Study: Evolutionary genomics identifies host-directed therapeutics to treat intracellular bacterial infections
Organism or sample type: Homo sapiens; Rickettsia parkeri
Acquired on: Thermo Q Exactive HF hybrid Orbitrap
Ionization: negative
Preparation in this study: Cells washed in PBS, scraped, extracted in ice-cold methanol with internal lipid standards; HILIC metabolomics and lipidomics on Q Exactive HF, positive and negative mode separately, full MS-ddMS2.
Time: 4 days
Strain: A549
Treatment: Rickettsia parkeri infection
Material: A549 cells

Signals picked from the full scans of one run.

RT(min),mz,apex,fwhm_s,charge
6.77,843.6647,1.4e6,6,1
6.77,782.5712,1.3e6,5,1
6.77,654.4970,5.1e5,6,1
6.77,493.3590,2.5e5,14,-
6.77,636.5581,2.4e5,5,1
6.77,793.3894,2.4e5,4,-
6.77,676.5895,2.0e5,7,1
6.77,796.3887,8.6e5,4,1
6.77,810.4051,8.0e5,5,1
6.77,1544.2164,3.2e5,5,1
6.78,790.5983,8.0e5,4,1
6.79,804.6166,1.1e6,5,1
6.79,748.3667,6.1e5,5,1
6.79,889.7031,4.1e5,6,1
6.79,875.6882,2.4e5,3,-
6.79,301.7950,3.3e5,4,-
6.79,653.5483,2.9e5,2,-
6.79,680.5117,2.7e5,6,1
6.80,852.5756,2.5e5,5,1
6.80,906.6603,2.1e5,5,-
6.81,740.5615,1.4e6,7,1
6.81,869.6440,5.5e5,5,-
6.81,409.4051,5.3e5,5,1
6.82,883.6634,5.1e5,5,-
6.82,924.6729,4.5e5,11,1
6.82,866.6747,3.9e5,4,1
6.82,773.5807,3.2e5,8,-
6.82,1103.7337,2.3e5,5,1
6.82,910.6553,3.4e5,13,1
6.82,1542.1848,3.2e5,5,1
6.82,301.7865,2.4e5,4,-
6.83,633.6197,2.9e5,4,1
6.83,912.6307,2.7e5,5,1
6.84,772.5783,1.6e6,11,-
6.84,813.6145,8.5e5,5,1
6.84,732.5567,4.5e5,5,1
6.84,847.6140,3.8e5,4,-
6.84,898.6140,3.1e5,5,1
6.84,839.6303,2.8e5,6,-
6.84,1518.1810,2.0e5,8,1
6.85,670.5144,4.6e5,5,1
6.85,869.6791,2.0e5,4,-
6.86,683.5268,1.2e6,5,1
6.86,781.5956,7.4e5,13,1
6.86,1578.2391,2.7e5,4,1
6.86,1550.1843,2.6e5,5,1
6.86,874.6170,2.0e5,5,1
6.87,669.5111,1.1e6,5,-
6.87,1524.1681,4.6e5,4,1
6.87,1494.9415,3.1e5,6,1
6.88,873.6763,5.3e5,5,-
6.88,790.6181,4.6e5,4,-
6.88,666.5118,3.7e5,4,1
6.88,840.4149,2.9e5,4,1
6.88,883.6957,2.3e5,5,1
6.88,802.5768,6.0e5,5,1
6.88,758.4276,4.3e5,4,1
6.88,732.5926,2.4e5,4,-
6.88,880.6460,2.0e5,6,-
6.89,301.7938,4.2e5,4,-
6.89,871.6934,3.4e5,6,-
6.89,708.6161,2.4e5,4,1
6.89,713.5373,2.1e5,10,-
6.89,1532.1429,2.0e5,4,1
6.90,606.5590,1.6e6,5,1
6.90,789.6139,9.3e5,5,-
6.90,1506.1269,7.7e5,4,1
6.90,1500.1747,7.4e5,5,1
6.90,857.6803,7.0e5,4,-
6.90,886.6559,5.3e5,8,-
6.90,820.5497,3.5e5,5,1
6.90,734.3725,3.0e5,4,1
6.90,854.4308,2.7e5,4,1
6.90,1317.1200,2.5e5,4,1
6.90,921.2784,2.4e5,4,-
6.90,904.2885,2.2e5,4,1
6.90,710.5438,2.1e5,6,-
6.90,815.5606,2.1e5,7,-
6.90,824.4200,2.1e5,4,-
6.90,748.3885,2.1e5,4,-
6.90,1129.7486,2.0e5,6,1
6.90,847.6603,6.0e5,5,1
6.90,918.3039,4.7e5,4,1
6.90,843.6645,3.9e5,4,-
6.90,937.6131,2.1e5,7,1
6.91,861.6755,1.1e6,5,1
6.91,798.3682,2.7e5,4,1
6.91,784.3517,2.3e5,4,1
6.91,1084.8358,2.0e5,6,1
6.91,601.5277,1.9e5,7,-
6.92,1526.1893,7.7e5,7,1
6.92,834.5659,6.9e5,6,1
6.92,782.5684,3.9e5,5,-
6.93,858.6215,4.5e5,5,-
6.93,647.5869,3.8e5,6,1
6.93,629.5486,3.8e5,4,-
6.93,563.5523,3.2e5,5,1
6.93,1179.7830,3.2e5,5,-
6.93,612.5583,3.1e5,4,-
6.93,709.5417,3.0e5,5,-
6.93,695.5270,2.7e5,5,1
6.93,1192.7946,1.0e6,5,1
6.93,599.5297,5.3e5,6,1
6.93,652.5638,2.2e5,5,-
6.93,1552.2045,2.0e5,13,1
6.94,678.5413,5.6e5,16,-
6.94,742.5751,2.1e5,7,-
6.95,1291.8623,4.2e5,6,1
6.95,1178.7788,4.0e5,5,-
6.95,859.6234,3.2e5,6,-
6.96,857.6458,8.6e5,5,-
6.96,914.6496,6.6e5,5,1
6.96,843.6314,5.6e5,5,-
6.96,1166.7779,4.6e5,5,1
6.96,808.5964,3.2e5,5,1
6.96,1592.2572,2.4e5,4,1
6.96,815.6300,1.3e6,6,1
6.96,758.6083,2.5e5,5,1
6.97,900.6313,6.6e5,5,1
6.98,870.6683,6.9e5,6,-
6.98,835.6181,4.0e5,6,1
6.98,951.6906,2.4e5,5,-
6.98,869.6458,2.1e5,7,-
6.98,685.5424,6.2e5,4,-
6.98,239.0595,2.6e5,5,-
6.98,508.3496,1.9e5,8,-
6.99,882.6614,6.7e5,6,-
6.99,686.5418,4.8e5,5,-
6.99,908.6782,3.5e5,5,1
6.99,661.4979,2.7e5,4,-
7.00,1502.1904,6.6e5,4,1
7.00,950.6872,3.6e5,5,-
7.00,688.5174,2.9e5,5,-
7.00,796.3895,2.8e5,5,1
7.00,936.6718,2.3e5,6,1
7.00,1029.7185,2.0e5,8,-
7.01,887.6887,1.6e6,5,1
7.01,873.6737,8.4e5,4,1
7.01,868.6459,4.2e5,6,-
7.01,223.0280,3.9e5,5,-
7.01,671.5272,3.8e5,4,-
7.01,301.7911,3.0e5,3,-
7.01,394.2629,2.7e5,7,-
7.01,796.5509,3.6e5,5,1
7.01,894.6609,2.9e5,4,1
7.01,883.6604,2.6e5,5,-
7.01,810.4049,2.4e5,6,-
7.01,641.5495,2.4e5,4,1
7.01,711.5585,2.0e5,4,-
7.02,758.5717,1.5e6,6,1
7.02,1191.7829,4.4e5,4,-
7.02,791.5568,3.8e5,4,1
7.02,841.6453,3.5e5,5,-
7.02,1480.1094,2.1e5,4,1
7.02,813.5397,2.0e5,4,-
7.02,697.4398,2.0e5,29,-
7.03,810.5648,1.0e6,4,1
7.03,860.6657,4.8e5,3,-
7.03,1528.2089,4.0e5,4,1
7.03,728.6220,2.6e5,3,-
7.03,1484.1424,2.4e5,4,1
7.04,1458.1270,9.1e5,4,1
7.04,728.4857,3.7e5,7,1
7.04,728.5006,3.6e5,5,-
7.04,671.5586,3.5e5,4,-
7.04,697.5753,2.9e5,4,1
7.04,301.7863,2.6e5,12,-
7.05,886.7004,3.4e5,6,-
7.05,1060.8373,3.0e5,6,1
7.06,662.5013,2.4e5,4,-
7.07,1541.2364,1.6e6,4,1
7.07,804.5922,1.3e6,5,1
7.07,954.6991,5.1e5,8,-
7.07,913.6133,3.3e5,5,1
7.07,847.6483,2.4e5,6,-
7.07,766.5767,1.6e6,6,1
7.07,702.6049,3.4e5,5,1
7.07,688.5888,2.6e5,6,1
7.07,786.5019,2.1e5,19,-
7.08,1055.7336,6.8e5,6,1
7.08,727.5532,5.9e5,4,-
7.08,710.5379,2.8e5,6,-
7.08,1030.7414,2.5e5,5,1
7.08,834.6054,2.1e5,4,-
7.09,659.5268,2.0e6,4,1
7.09,645.5110,1.2e6,4,1
7.09,713.5372,5.6e5,4,1
7.09,642.5118,4.7e5,4,1
7.09,925.6688,2.3e5,7,-
7.10,704.5581,1.6e6,9,1
7.10,939.6805,7.1e5,8,-
7.10,671.5273,5.9e5,6,1
7.10,792.5930,2.2e5,9,1
7.11,663.5218,1.5e6,5,1
7.11,685.5424,8.7e5,4,-
7.11,953.6960,6.8e5,8,-
7.11,676.5897,2.3e5,5,-
7.11,787.5052,1.9e5,3,-
7.12,668.5268,2.7e5,5,1
7.13,690.6056,3.3e5,5,-
7.13,702.3817,8.5e5,5,1
7.13,840.4154,2.8e5,5,-
7.14,828.6619,1.1e6,5,1
7.14,720.6164,9.6e5,5,1
7.14,771.6333,8.3e5,5,1
7.14,660.5944,6.9e5,4,1
7.14,687.5423,6.1e5,6,1
7.14,301.7937,5.7e5,5,-
7.14,706.6000,5.7e5,6,1
7.14,634.5788,5.4e5,4,1
7.14,1567.2504,4.3e5,6,1
7.14,680.5844,3.7e5,5,-
7.14,854.4319,3.2e5,4,1
7.14,529.6823,3.1e5,4,1
7.14,914.6684,2.2e5,6,-
7.14,529.2537,2.0e5,4,-
7.15,848.6434,1.0e6,5,1
7.15,694.6010,7.1e5,5,1
7.15,774.5881,2.8e5,4,-
7.15,824.4209,2.2e5,4,-
7.15,530.5133,2.1e5,4,-
7.15,762.4032,8.6e5,5,1
7.15,784.5871,4.7e5,15,1
7.15,449.4364,4.0e5,5,1
7.16,887.6959,4.2e5,4,-
7.16,927.6823,4.1e5,5,-
7.16,1082.7525,2.1e5,7,-
7.17,697.5747,9.8e5,4,1
7.17,776.4189,8.1e5,5,1
7.17,670.5560,3.5e5,4,-
7.17,1554.2295,3.1e5,7,-
7.17,836.5800,2.3e5,4,-
7.18,724.5945,6.0e5,4,-
7.18,716.5597,2.3e5,7,-
7.18,565.4393,2.1e5,3,-
7.18,886.6948,6.3e5,4,-
7.18,868.6434,3.3e5,4,1
7.18,768.5911,3.0e5,7,-
7.18,779.3939,3.0e5,3,1
7.18,1581.2466,2.7e5,10,-
7.18,717.6019,2.1e5,5,-
7.18,759.4036,2.0e5,5,1
7.19,883.6976,1.3e6,5,-
7.19,898.7121,1.3e6,6,1
7.19,898.6568,7.6e5,8,1
7.19,743.6160,6.4e5,5,1
7.19,882.6587,4.9e5,5,-
7.19,740.6421,2.9e5,6,1
7.19,634.4090,2.2e5,4,1
7.19,794.6129,1.9e5,4,-
7.20,301.7902,4.1e5,3,-
7.20,938.6570,2.3e5,10,-
7.21,1555.2330,2.9e5,6,1
7.21,942.6418,2.6e5,8,1
7.21,627.5217,8.2e5,5,1
7.21,841.6535,2.2e5,6,1
7.22,769.6256,7.1e5,6,1
7.22,940.6776,5.7e5,6,-
7.22,883.6549,3.9e5,6,-
7.22,1580.2436,2.1e5,8,-
7.23,834.6251,1.5e6,6,1
7.24,613.5056,3.6e5,5,1
7.24,968.6561,3.0e5,10,-
7.24,1081.7489,2.9e5,11,-
7.24,941.6778,2.6e5,5,-
7.25,796.5879,1.4e6,5,1
7.25,766.5769,7.5e5,4,1
7.25,832.6461,3.2e5,9,-
7.25,956.6595,2.6e5,7,-
7.26,822.6045,1.9e6,6,-
7.26,981.7179,4.1e5,10,1
7.26,792.5931,3.0e5,5,1
7.26,875.6910,8.8e5,3,1
7.26,845.6118,2.9e5,11,1
7.27,636.5220,2.0e6,6,1
7.28,823.6081,1.1e6,6,-
7.28,910.7009,5.5e5,7,1
7.28,810.6041,2.6e5,10,1
7.28,903.6421,2.5e5,7,1
7.28,894.6206,2.5e5,7,-
7.28,434.3383,2.1e5,10,-
7.29,629.4928,1.9e6,5,1
7.29,339.1999,6.9e5,10,-
7.29,725.5993,4.9e5,5,-
7.29,952.6667,4.7e5,4,-
7.29,693.5808,4.0e5,5,-
7.29,697.5445,3.8e5,7,-
7.29,1180.7944,2.4e5,5,1
7.29,690.6049,2.2e5,5,-
7.29,962.6870,2.2e5,4,1
7.29,976.7034,2.0e5,7,-
7.29,679.5090,1.7e6,4,1
7.29,696.5721,1.1e6,5,-
7.29,681.5568,5.7e5,6,-
7.29,671.5596,3.1e5,4,1
7.29,982.6730,2.7e5,8,1
7.29,748.3669,2.4e5,4,-
7.29,929.6604,1.9e5,4,-
7.30,610.5793,1.1e6,5,1
7.30,596.5639,8.2e5,4,1
7.30,966.6879,7.5e5,5,1
7.30,660.5948,5.8e5,5,-
7.30,928.6947,4.7e5,9,-
7.30,626.5486,3.6e5,35,-
7.30,864.6485,2.6e5,11,-
7.30,732.5443,1.9e5,5,1
7.31,912.6714,1.5e6,9,1
7.31,720.6168,9.3e5,6,1
7.31,657.5128,9.0e5,7,1
7.31,867.6693,3.7e5,6,-
7.31,715.5533,3.6e5,8,-
7.31,712.5557,2.0e5,9,1
7.32,670.5558,6.6e5,4,-
7.32,706.5977,6.0e5,5,-
7.32,634.5787,3.9e5,5,-
7.32,909.6755,3.8e5,7,-
7.32,969.6624,2.5e5,8,-
7.32,849.6633,2.2e5,3,-
7.32,994.6742,2.0e5,7,-
7.32,697.5748,1.9e6,5,1
7.32,527.4474,1.0e6,5,1
7.32,804.5926,6.1e5,6,1
7.32,694.6014,5.4e5,6,-
7.32,613.5533,5.1e5,5,1
7.32,1007.7343,4.9e5,6,-
7.32,1598.2543,2.2e5,3,1
7.33,655.5103,1.6e6,6,-
7.33,311.1687,1.2e6,10,1
7.33,325.1843,1.1e6,10,1
7.33,955.7124,4.9e5,6,1
7.33,671.5268,3.7e5,5,1
7.33,896.6811,3.4e5,9,-
7.33,593.5648,3.3e5,7,-
7.33,892.7007,3.1e5,6,-
7.33,598.5171,2.6e5,12,1
7.33,840.5752,2.0e5,8,-
7.34,265.1480,1.2e6,9,1
7.34,742.3340,9.9e5,4,-
7.34,950.6929,7.6e5,6,1
7.34,685.5423,7.3e5,5,-
7.34,309.1736,4.8e5,11,-
7.34,799.6666,3.7e5,4,1
7.34,717.5681,3.5e5,6,1
7.34,367.2439,3.3e5,8,-
7.34,915.6822,3.0e5,5,-
7.34,673.4820,2.8e5,10,1
7.34,393.2845,2.3e5,5,-
7.34,893.6918,2.1e5,4,-
7.34,340.2031,2.0e5,6,-
7.35,752.3627,1.8e6,5,1
7.35,861.6986,9.2e5,4,-
7.35,882.6643,3.5e5,5,-
7.35,353.2002,3.0e5,10,-
7.35,850.6702,2.8e5,8,-
7.35,929.6969,2.2e5,7,-
7.35,749.3632,5.9e5,5,1
7.35,301.7944,4.6e5,7,-
7.35,618.5834,4.4e5,5,-
7.35,708.6144,2.6e5,3,-
7.35,760.5151,2.1e5,11,-
7.36,664.5896,1.9e6,4,1
7.36,808.6665,1.8e6,5,1
7.36,654.5632,1.4e6,4,-
7.36,742.5768,1.3e6,9,1
7.36,806.6082,9.6e5,12,1
7.36,695.5973,7.0e5,6,1
7.36,661.5910,6.0e5,6,1
7.36,782.6514,5.9e5,6,-
7.36,744.3312,4.1e5,4,-
7.36,743.3374,3.7e5,4,-
7.36,821.6330,3.4e5,6,-
7.36,840.4158,3.4e5,5,-
7.36,1008.7382,3.2e5,7,1
7.36,1131.7641,2.9e5,4,1
7.36,1587.2749,2.6e5,5,1
7.36,1557.2503,2.3e5,2,-
7.36,790.5562,2.1e5,9,-
7.37,851.6745,1.4e6,5,1
7.37,628.5452,1.1e6,5,1
7.37,768.5926,6.5e5,12,1
7.37,936.6752,6.3e5,6,1
7.37,1590.2651,6.2e5,4,1
7.37,297.1529,4.4e5,9,-
7.37,635.5754,4.1e5,6,-
7.37,592.5681,3.3e5,5,-
7.37,331.2669,3.3e5,39,-
7.37,416.0221,2.9e5,5,-
7.37,866.3406,2.8e5,6,-
7.37,675.3907,2.8e5,11,1
7.37,437.2908,2.8e5,127,-
7.37,693.6239,2.6e5,4,-
7.37,669.5812,2.4e5,5,-
7.38,800.6100,1.4e6,11,-
7.38,638.5738,1.3e6,4,1
7.38,854.4312,4.0e5,5,1
7.38,1582.2629,3.9e5,6,1
7.38,940.6877,2.4e5,7,-
7.38,857.4057,6.6e5,4,1
7.38,952.7034,5.7e5,7,-
7.38,938.6878,4.6e5,7,-
